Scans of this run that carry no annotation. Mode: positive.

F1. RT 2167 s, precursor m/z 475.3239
     Mass    height
  306.133         9
  307.135         7
  361.192        11
  362.196        69
  363.199       100
  418.258        18
  419.262        54
  475.325        10

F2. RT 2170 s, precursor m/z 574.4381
     Mass    height
  137.054         8
  262.901        23
  301.157        64
  307.001        10
  311.372        89
  319.342        21
  340.201        13
  355.274         7
  362.446         9
  389.251         7
  427.404         9
  430.493         7
  462.510         9
  473.397        32
  474.513        21
  475.365        13
  483.506         9
  489.218        11
  496.114         7
  497.580        42
  499.576        12
  511.679        11
  513.990        20
  515.463        28
  516.487        31
  517.703        11
  518.394        11
  519.114        12
  529.436        24
  530.329         8
  537.699         9
  538.841        11
  540.116         9
  555.769        29
  556.678       100
  557.595        13

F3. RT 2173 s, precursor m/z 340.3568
     Mass    height
   88.038        72
   95.103         5
   97.066         5
  102.125        13
  111.113         4
  111.968         4
  151.182        14
  154.186        12
  168.056         7
  212.271        11
  214.221        20
  216.035         4
  220.108        11
  227.197        13
  264.136        12
  270.299         2
  280.318        21
  295.291        34
  296.349        11
  312.383        10
  322.277       100
  323.286        42
  325.163        40

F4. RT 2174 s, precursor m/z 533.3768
     Mass    height
  241.215         3
  263.190         3
  393.339         3
  396.359         3
  457.436         4
  459.403         7
  461.209         3
  473.431       100
  474.329        31
  475.470        11
  477.431         6
  489.498         3
  515.450        23
  516.426         7
  524.916        10

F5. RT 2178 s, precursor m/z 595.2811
     Mass    height
  221.087         3
  239.142        53
  322.070        43
  510.652         2
  521.543         3
  531.622         2
  534.545         3
  535.408         4
  537.430         2
  558.763         2
  560.711         3
  564.986         2
  576.537         6
  577.642        32
  578.338       100

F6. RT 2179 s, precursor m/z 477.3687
     Mass    height
  124.139         5
  125.102         4
  151.114         7
  193.129        11
  207.247         7
  209.269        12
  239.269         5
  251.250         9
  263.121         6
  275.312        10
  291.189         5
  347.343         5
  351.360        12
  356.232         4
  359.353         4
  364.422        13
  365.296        15
  379.310         4
  393.209        18
  398.401         6
  401.411         4
  414.416        10
  416.662         5
  419.471        19
  420.468        40
  421.385        90
  440.094         5
  441.396         7
  445.469         6
  446.130         6
  449.526         4
  452.422         4
  459.463       100
  460.501        30
  468.699         9
  469.352         5

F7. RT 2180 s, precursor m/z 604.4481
     Mass    height
  132.118        81
  165.181         8
  174.050        12
  174.940         8
  201.192        12
  243.116        13
  261.262        17
  265.185        38
  266.292        25
  269.199        11
  302.873        25
  334.187         9
  369.445        11
  379.265        11
  400.440        14
  403.868        18
  431.858        10
  441.490        31
  443.899        17
  449.531        16
  461.341        17
  473.479        52
  480.545        21
  516.805        10
  543.954        16
  544.610        19
  546.573        31
  547.449        10
  560.304        13
  566.112        25
  568.395         9
  569.388         9
  585.700        16
  586.712        23
  587.518       100
  592.058        22

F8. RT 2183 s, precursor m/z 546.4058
     Mass    height
  123.126         8
  132.936        12
  163.105         7
  235.080         6
  330.358         8
  337.298         7
  347.289         6
  371.240        10
  387.333         7
  388.298         7
  392.783         7
  413.132        22
  421.486         6
  427.464        18
  444.413        18
  455.466        11
  461.089         6
  465.377         7
  466.503        10
  469.161        10
  472.571        18
  473.524        55
  486.447         9
  487.542         6
  490.423        21
  494.802         7
  499.600        10
  505.386         6
  507.065        14
  510.589        15
  511.443        10
  514.612         6
  527.694         8
  528.745        51
  529.444       100
  538.048        14

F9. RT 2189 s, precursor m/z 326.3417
     Mass    height
   88.088         4
  111.125         3
  123.121         5
  132.071        14
  135.077         3
  142.075         2
  150.099         4
  168.089         4
  175.064        16
  178.173         6
  183.155         7
  191.163         2
  227.272        14
  228.099         6
  238.087        11
  251.091        96
  253.178         6
  263.327         7
  264.264         6
  266.205         5
  267.336         5
  281.311        12
  284.816         4
  290.364        25
  291.342        12
  296.215         5
  299.334         6
  308.382       100
  309.363        14

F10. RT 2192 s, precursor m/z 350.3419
     Mass    height
   86.070       100
  121.010         8
  124.879         3
  137.063        11
  152.037        12
  153.995         7
  156.011        10
  164.924         3
  168.194         9
  180.176         8
  182.160         7
  194.208         6
  196.211        12
  202.013         5
  226.151        27
  242.278        17
  252.174         8
  280.313        22
  288.308         8
  290.331        10
  305.175         8
  308.300        12
  322.009        21
  332.406        67

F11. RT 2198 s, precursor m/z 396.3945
     Mass    height
  111.086         4
  123.067         9
  124.007         2
  128.967         3
  130.072         9
  139.154         4
  141.181         3
  158.030         4
  171.097         3
  172.074         5
  195.142         3
  197.250         4
  205.147         5
  209.068         4
  214.230         2
  233.061         2
  239.849         7
  253.293         6
  284.296         8
  298.196         4
  308.254         4
  311.251         7
  312.214         3
  333.266         3
  338.420         5
  350.417        12
  351.369         7
  354.389         5
  363.331         4
  378.449       100
  379.455        47
  387.755         6

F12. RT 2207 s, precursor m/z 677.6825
     Mass    height
  304.331         2
  321.394         3
  322.358         5
  323.333         2
  338.366        54
  339.368       100
  340.346        55

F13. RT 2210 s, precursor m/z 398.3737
     Mass    height
   85.979         6
  100.120         6
  101.078         4
  111.029         9
  127.978        31
  130.144         3
  131.966         3
  139.074         3
  146.112         7
  171.002         2
  212.250         5
  230.256         4
  255.184         4
  272.272         4
  279.271         5
  285.343         2
  286.246         5
  299.185        47
  309.351         3
  321.117         6
  335.301         9
  338.365       100
  339.293         3
  341.326        12
  343.376         4
  351.390         3
  353.330         5
  354.379         5
  380.318        78
  381.378        49

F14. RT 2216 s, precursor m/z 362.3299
     Mass    height
   95.084         9
  139.081        20
  148.961         5
  180.090        11
  192.111        10
  204.095        58
  208.077        12
  209.172        16
  247.204        38
  250.145        39
  299.323        42
  304.698        54
  306.282        29
  316.965        20
  320.230       100
  344.317        75
  345.256        94

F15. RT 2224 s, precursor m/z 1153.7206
     Mass    height
  322.135         5
  505.852        26
  538.742        15
  540.092        31
  685.085        22
  711.926        20
  816.378         6
  845.777        44
  846.737       100
  975.950        15
 1037.173         9
 1136.059        25

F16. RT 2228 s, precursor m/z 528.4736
     Mass    height
  154.107        11
  187.110        18
  210.153         9
  267.232         9
  271.209        23
  283.261        46
  286.986         7
  301.128        20
  307.288        26
  315.131         8
  316.282        26
  318.397        17
  344.016        11
  358.364        14
  361.362        19
  371.194        29
  385.301        11
  391.358        10
  394.460        48
  396.315        18
  402.453        17
  403.469         8
  419.451        32
  443.358        12
  448.464        67
  454.435        16
  468.483         7
  470.434        32
  471.214        13
  481.882        54
  492.524        38
  496.549        82
  508.558        20
  510.568        75
  511.453       100
  520.564        38

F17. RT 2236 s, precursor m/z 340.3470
     Mass    height
   81.068        69
   95.076        44
  101.112        19
  109.949        51
  111.104        38
  112.912        19
  121.079        46
  123.055        68
  125.000        34
  136.098        21
  149.080        22
  151.182        46
  153.064        61
  158.099        22
  165.114        24
  166.203        78
  167.119        20
  171.161        22
  178.167        37
  191.892        20
  198.170        20
  205.253        40
  206.234        38
  212.973       100
  222.271        27
  241.298        81
  248.183        20
  255.271        56
  256.293        82
  270.191        18
  284.304        49
  298.361        48
  306.972        38
  308.340        36
  321.664        88

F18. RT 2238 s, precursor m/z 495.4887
     Mass    height
  107.109         8
  135.099         9
  139.171         9
  147.120        13
  177.086        34
  208.243        13
  229.177        24
  241.116         9
  270.306        15
  279.151        24
  309.371        13
  310.029        15
  322.362         8
  337.353        18
  351.383        12
  353.354        13
  355.222        15
  360.446        25
  379.462        16
  393.468        25
  394.351        24
  407.284        19
  408.383        10
  420.426        10
  421.404        33
  433.523        16
  435.511       100
  439.346        68
  449.533        21
  451.531        17
  453.545        10
  455.087         8
  459.531        30
  462.035        17
  479.341        10
  486.939        59

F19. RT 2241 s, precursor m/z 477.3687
     Mass    height
  110.933         5
  118.161         4
  193.210         2
  209.199         5
  221.099         5
  239.196         3
  251.137         6
  271.257         5
  281.144         3
  283.289         2
  351.218         2
  354.257         3
  355.397         4
  365.318         5
  368.445         2
  377.773        12
  379.434         4
  398.339         3
  404.363         3
  431.531        15
  433.112         5
  433.940         7
  435.310         3
  437.177         3
  441.541         6
  442.438         4
  443.378         3
  449.288         3
  457.551         2
  458.744        12
  459.490       100
  460.391        27
  461.417         4

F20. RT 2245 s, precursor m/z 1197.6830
     Mass    height
  336.034        11
  722.742         2
  744.728         2
  884.728        55
  885.388         3
  906.686         2
 1179.801       100
 1180.678         2

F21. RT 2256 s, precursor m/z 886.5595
     Mass    height
  262.168        20
  347.282        60
  431.254        64
  458.557        54
  500.510        29
  536.366       100
  556.443        43
  580.518        24
  625.716        31
  626.572        35
  710.688        23
  724.913        38
  741.291        33
  799.705        74
  801.546        97
  802.365        32
  810.536        32
  812.393        53
  827.704        56
  868.787        57

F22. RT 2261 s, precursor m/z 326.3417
     Mass    height
   99.066        15
  106.987         6
  124.878         8
  131.051        10
  136.095         8
  175.147        11
  185.059        15
  187.214        26
  241.063        39
  249.218         3
  251.025       100
  252.305        15
  265.028        11
  266.030         6
  267.285        22
  269.212         4
  277.317         5
  281.286        15
  284.201        18
  290.224         7
  291.299        11
  293.152        16
  309.275        77

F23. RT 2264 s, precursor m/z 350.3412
     Mass    height
   81.044         2
   86.042        11
   95.089         5
  107.023         4
  111.075        13
  123.055         4
  124.024         4
  124.986        17
  134.032         5
  178.015         8
  192.043        13
  204.149         3
  206.237         6
  217.085         6
  223.153         6
  234.117         9
  248.162         9
  255.168         5
  265.191         4
  292.268         6
  293.130         4
  308.192         8
  319.112         8
  332.329       100
  332.951         4

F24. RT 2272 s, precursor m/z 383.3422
     Mass    height
   95.110         3
  109.137         8
  124.041         4
  135.070         3
  155.060         4
  165.089         3
  167.194         5
  175.076         4
  177.157         5
  189.206         5
  199.169         3
  211.196         4
  214.200         4
  217.272         2
  221.248         4
  229.260         6
  259.124         3
  268.296         4
  269.304         6
  271.854         6
  285.290         3
  299.324        12
  301.142         3
  323.303        19
  324.343        16
  327.384        17
  337.396         7
  353.169         3
  355.391         9
  365.429       100
  366.454         3

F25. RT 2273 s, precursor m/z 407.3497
     Mass    height
   95.084        52
   97.026        79
  109.100        82
  111.041        88
  111.117        58
  123.041        76
  123.116       100
  137.132        57
  154.863        39
  162.074        35
  165.994        38
  241.160        35
  276.102        39
  281.281        35
  319.295        80
  323.249        37
  343.975        33
  371.361        41
  389.354        65
  390.392        38

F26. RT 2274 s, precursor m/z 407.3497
     Mass    height
   95.123         3
   97.105         7
  111.125         6
  113.091         3
  123.083         9
  124.141         2
  136.092         3
  153.202         3
  165.129        10
  171.202         3
  177.175         2
  183.093         7
  193.208         6
  239.230         6
  248.268         2
  256.095         2
  273.291         6
  277.239        12
  295.194        25
  301.369         5
  321.282         5
  346.840         7
  348.674         2
  350.718         3
  351.726         3
  361.364         8
  364.104         2
  389.450       100

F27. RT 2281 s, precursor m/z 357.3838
     Mass    height
   71.058         8
  114.973        15
  132.925        11
  187.002        29
  191.189        19
  193.057         6
  245.205        12
  247.255        12
  265.227         8
  267.209         6
  280.299        15
  283.331        68
  289.352         5
  297.162         6
  298.200        38
  299.278         4
  302.195        18
  310.258        11
  339.321       100

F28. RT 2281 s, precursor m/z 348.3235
     Mass    height
   95.896         2
  112.075         4
  164.832         3
  201.968         3
  230.796         3
  232.967         2
  281.795         2
  348.325       100

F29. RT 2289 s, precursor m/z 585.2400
     Mass    height
  211.169        45
  340.145        25
  566.164         4
  567.609        26
  568.305       100

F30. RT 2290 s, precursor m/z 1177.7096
     Mass    height
  884.831        12
  885.723        38
  886.773       100
 1133.899         3
 1159.826         4

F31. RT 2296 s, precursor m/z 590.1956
     Mass    height
  160.016         4
  215.139        20
  227.023         9
  248.224         5
  270.293         6
  282.332         7
  303.275        17
  339.771         9
  349.269         6
  383.790        14
  389.131         6
  400.385         7
  419.414        11
  434.448        10
  436.165         3
  447.429        11
  449.735         7
  487.366         4
  502.513         6
  503.853         5
  512.766         3
  515.782         5
  517.307         3
  527.726         5
  529.620        19
  532.706        14
  533.621         8
  537.704         3
  539.536         6
  545.497        14
  546.646         9
  554.252        11
  556.416         6
  571.784        21
  572.557        57
  573.526       100

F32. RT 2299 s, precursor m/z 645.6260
     Mass    height
  334.352       100
  347.254         2
  485.404         3
  545.423         2
  547.174         4
  581.485         2
  587.545         3
  627.693        12
  628.593        11
  637.299         6

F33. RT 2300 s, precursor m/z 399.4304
     Mass    height
  111.013         5
  129.047        15
  199.063        18
  211.184         4
  231.171         3
  245.234         3
  250.736         2
  255.142        76
  259.264         2
  271.708         5
  273.213        21
  296.326         8
  299.216       100
  300.327         5
  311.369         3
  339.191         3
  351.325         2
  354.869         5
  381.365        31
  382.407         5
  391.432         3

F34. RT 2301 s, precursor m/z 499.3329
     Mass    height
  387.208        13
  443.271       100
  499.333        15

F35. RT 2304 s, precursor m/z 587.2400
     Mass    height
  122.954         4
  211.219        32
  212.201         6
  213.171         6
  340.090         6
  341.031         4
  342.000        22
  353.281         3
  382.450         2
  417.394         2
  459.521         2
  502.386         4
  523.660         2
  545.276         3
  557.452         2
  568.824        12
  569.727        49
  570.388       100

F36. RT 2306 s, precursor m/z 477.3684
     Mass    height
  135.013         5
  137.011         3
  153.063         3
  154.082         4
  161.049         3
  195.143         3
  265.286         3
  271.283         2
  277.171         2
  293.298         2
  301.254         3
  304.206         3
  319.355         6
  339.346         3
  345.324         3
  354.439         4
  365.420         2
  377.451         6
  387.462         3
  392.886         8
  401.724         2
  407.385         7
  416.843         3
  417.482         6
  418.354         4
  421.480        11
  424.347         3
  431.323         2
  432.378         8
  441.494        13
  449.159         4
  451.016         3
  458.484         4
  459.489       100
  460.496        29
  468.908        10

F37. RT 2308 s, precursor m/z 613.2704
     Mass    height
  171.201        14
  177.162        16
  201.046        23
  317.173        15
  346.225        13
  355.012        17
  355.857        79
  372.400        20
  385.261        47
  457.359        24
  462.485        12
  473.458        12
  475.808        11
  493.499        11
  511.140        37
  512.580        14
  517.503        12
  518.844        27
  528.065        29
  531.455        27
  549.764        28
  550.476        10
  551.142        12
  553.522        14
  554.659        21
  555.413        85
  557.725        33
  564.167        11
  567.710        20
  568.728        31
  570.472        24
  581.630        29
  585.592        32
  594.620        18
  595.717       100
  596.458        63

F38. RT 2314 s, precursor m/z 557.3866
     Mass    height
  221.223         6
  248.995         4
  265.193         5
  276.188         5
  303.360         3
  311.260        10
  356.669         3
  360.396         3
  371.361         9
  372.414         4
  425.473         8
  436.417         4
  437.455         5
  438.327         5
  441.161         4
  445.209         5
  449.520         3
  457.385         5
  467.454         4
  469.456         7
  481.470         5
  483.240         5
  495.819         3
  497.246         9
  498.517         7
  499.738         7
  501.371        16
  502.193         3
  511.435         4
  512.299         8
  519.774         8
  539.362       100
  540.406        62
  542.311         3
  546.468         5
  548.890        33

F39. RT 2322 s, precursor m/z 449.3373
     Mass    height
  123.122         4
  135.089         5
  137.125         9
  151.046         4
  152.993         6
  162.049         6
  186.842         6
  209.099         6
  211.099         4
  237.245         6
  249.249         6
  270.339         5
  277.268         3
  289.320         4
  293.271         6
  295.303         4
  299.198         6
  307.295         8
  314.067         5
  325.694         4
  337.299         8
  345.125         6
  355.314         3
  373.343         7
  375.399         9
  376.445         4
  383.655         4
  387.372         6
  389.441        19
  393.415        21
  406.250         4
  413.502        14
  430.804         9
  431.524       100
  432.434         5
  433.207         6

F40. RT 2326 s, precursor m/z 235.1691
     Mass    height
   69.074         4
  109.047         2
  113.003         6
  118.151       100
  119.073         4
  134.979         2
  137.087         8
  138.084         2
  147.112         2
  150.176         3
  151.048        13
  165.088         3
  175.161         5
  179.162        11
  193.171         7
  194.225         5
  217.206        21
  218.107         9

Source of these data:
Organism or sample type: Homo sapiens
MS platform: LTQ Orbitrap Velos
Sample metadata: treatment: mock infection (no virus); method: lipidomics LC-MS/MS, positive mode, HSS T3, LTQ Orbitrap Velos; material: primary lung fibroblasts; time: 24 h
Study: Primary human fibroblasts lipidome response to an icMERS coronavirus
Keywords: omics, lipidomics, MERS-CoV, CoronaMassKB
